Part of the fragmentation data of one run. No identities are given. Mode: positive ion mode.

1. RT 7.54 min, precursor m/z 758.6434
peaks <- data.frame(mz = c(123.117, 133.086, 177.110, 199.151, 231.197, 280.998, 283.262, 284.073, 284.268, 285.139, 330.060, 350.266, 355.228, 435.070, 637.177, 699.323, 741.534, 742.535, 742.710, 755.465, 756.529, 757.038),
  height = c(7, 7, 12, 8, 9, 7, 100, 7, 37, 7, 8, 7, 8, 7, 8, 7, 31, 12, 8, 8, 13, 7))

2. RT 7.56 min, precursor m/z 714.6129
peaks <- data.frame(mz = c(117.089, 133.086, 161.062, 194.080, 203.160, 233.165, 235.034, 265.164, 270.834, 283.263, 284.265, 285.268, 301.216, 415.345, 496.398, 677.461, 681.457, 683.592, 697.508, 698.510, 699.515, 711.515),
  height = c(4, 4, 4, 3, 4, 4, 3, 5, 4, 100, 18, 5, 3, 4, 4, 4, 5, 4, 18, 12, 7, 4))

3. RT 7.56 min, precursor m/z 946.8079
peaks <- data.frame(mz = c(115.073, 136.119, 153.087, 157.118, 199.081, 215.166, 224.997, 273.198, 278.116, 297.124, 309.275, 317.093, 400.018, 407.272, 428.872, 502.735, 551.187, 605.433, 731.348, 943.643, 944.261, 944.673),
  height = c(45, 34, 33, 100, 34, 62, 39, 38, 33, 38, 61, 33, 34, 38, 41, 47, 34, 41, 36, 39, 34, 44))

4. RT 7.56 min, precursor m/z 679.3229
peaks <- data.frame(mz = c(337.105, 338.109, 339.113, 363.171, 365.135, 366.140, 367.140, 675.462, 676.466),
  height = c(49, 8, 5, 3, 100, 26, 6, 5, 7))

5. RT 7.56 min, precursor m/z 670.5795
peaks <- data.frame(mz = c(84.938, 105.032, 111.111, 117.069, 133.088, 149.060, 163.077, 177.054, 177.114, 183.113, 215.751, 283.073, 283.263, 284.266, 285.272, 332.133, 343.162, 361.247, 439.369, 460.364, 653.489, 654.481),
  height = c(5, 5, 4, 6, 9, 4, 4, 5, 4, 7, 5, 4, 100, 41, 4, 4, 4, 4, 4, 4, 23, 10))

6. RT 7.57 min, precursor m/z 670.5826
peaks <- data.frame(mz = c(133.086, 177.112, 221.142, 283.263, 284.267, 415.242, 415.337, 459.369, 653.484, 654.485, 655.486),
  height = c(5, 4, 8, 100, 15, 4, 5, 3, 19, 9, 4))

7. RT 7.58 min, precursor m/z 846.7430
peaks <- data.frame(mz = c(111.080, 115.113, 173.152, 175.120, 193.120, 231.193, 240.204, 261.148, 263.160, 289.242, 337.094, 358.982, 365.145, 366.142, 426.311, 429.267, 431.296, 483.071, 692.577, 709.454, 814.591, 829.615),
  height = c(35, 77, 50, 37, 33, 100, 48, 48, 40, 48, 48, 35, 45, 38, 35, 35, 42, 37, 37, 38, 33, 58))

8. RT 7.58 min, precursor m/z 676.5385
peaks <- data.frame(mz = c(105.033, 149.060, 163.074, 227.122, 233.136, 337.105, 338.109, 365.137, 366.138, 419.224, 656.497),
  height = c(4, 5, 6, 3, 3, 50, 18, 100, 35, 4, 4))

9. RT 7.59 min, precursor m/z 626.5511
peaks <- data.frame(mz = c(283.263, 284.268, 609.457, 610.457, 611.468),
  height = c(100, 27, 27, 15, 6))

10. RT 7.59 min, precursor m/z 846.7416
peaks <- data.frame(mz = c(117.093, 173.153, 173.176, 174.160, 175.131, 182.127, 231.194, 232.193, 236.136, 289.233, 290.245, 335.216, 337.106, 365.140, 463.274, 502.365, 505.359, 531.844, 535.367, 591.939, 829.638, 830.614),
  height = c(41, 100, 25, 35, 35, 24, 93, 20, 22, 32, 29, 20, 23, 22, 20, 20, 21, 22, 24, 25, 28, 33))

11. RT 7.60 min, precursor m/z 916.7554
peaks <- data.frame(mz = c(105.072, 139.112, 207.139, 221.137, 248.909, 256.970, 277.916, 288.007, 309.278, 310.278, 431.954, 453.951, 484.383, 543.976, 565.969, 657.975, 677.975, 685.423, 711.404, 714.967, 789.989, 833.551),
  height = c(19, 18, 21, 18, 27, 21, 18, 18, 100, 39, 21, 63, 19, 18, 34, 18, 67, 21, 21, 20, 49, 18))

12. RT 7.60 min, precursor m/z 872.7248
peaks <- data.frame(mz = c(107.087, 123.117, 133.102, 135.122, 155.083, 160.987, 161.128, 227.056, 227.128, 231.046, 283.256, 309.280, 310.282, 311.286, 365.129, 493.024, 574.334, 641.168, 732.575, 855.619, 856.603, 869.590),
  height = c(11, 8, 11, 8, 10, 8, 9, 11, 8, 10, 8, 100, 25, 8, 15, 8, 8, 9, 9, 21, 17, 8))

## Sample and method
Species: Homo sapiens
MS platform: maXis
Run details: material: skin swab
Data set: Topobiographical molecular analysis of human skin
